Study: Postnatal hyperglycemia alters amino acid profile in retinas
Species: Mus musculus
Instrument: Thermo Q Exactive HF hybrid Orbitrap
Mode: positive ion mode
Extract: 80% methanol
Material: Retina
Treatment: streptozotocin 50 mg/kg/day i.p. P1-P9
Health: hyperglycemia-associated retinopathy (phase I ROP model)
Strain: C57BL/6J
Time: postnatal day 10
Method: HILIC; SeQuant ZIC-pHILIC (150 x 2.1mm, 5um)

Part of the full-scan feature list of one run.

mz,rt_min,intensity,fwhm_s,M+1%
143.0813,10.55,1.7e5,15,-
236.1492,10.55,6.0e4,16,-
202.0682,10.55,5.5e4,16,-
97.0289,10.55,5.2e4,17,-
212.0399,10.55,4.0e4,11,-
187.1075,10.55,4.0e4,9,-
344.1546,10.55,3.9e4,12,-
130.0975,10.55,3.7e4,14,-
104.0522,10.58,1.7e5,7,9
205.1179,10.58,1.1e5,11,-
208.0634,10.58,9.3e4,15,-
192.0973,10.58,6.1e4,16,-
205.0251,10.58,4.6e4,16,-
260.1712,10.60,4.0e5,18,-
74.0607,10.60,3.0e5,6,-
183.0431,10.60,2.9e5,15,-
122.0813,10.60,1.0e5,13,-
128.0707,10.60,5.6e4,13,-
242.0742,10.60,3.8e4,11,-
306.0613,10.62,4.1e5,18,9
170.1649,10.62,2.3e5,35,10
212.1040,10.62,1.3e5,9,-
392.0336,10.62,9.9e4,13,-
223.0809,10.62,8.2e4,16,-
133.0317,10.62,7.3e4,7,-
177.0688,10.62,5.2e4,9,-
310.0682,10.62,3.8e4,12,-
328.1134,10.65,3.2e5,12,-
266.1228,10.65,2.5e5,19,-
559.1578,10.65,2.3e5,9,16
206.0478,10.65,2.3e5,16,-
291.1180,10.65,1.9e5,10,-
244.0787,10.65,1.6e5,12,-
180.0863,10.65,1.5e5,16,-
230.1212,10.65,1.3e5,64,-
401.2139,10.65,1.3e5,16,-
150.0581,10.65,1.2e5,10,-
148.0967,10.65,1.2e5,10,-
331.1107,10.65,1.2e5,15,-
161.0919,10.65,1.2e5,12,-
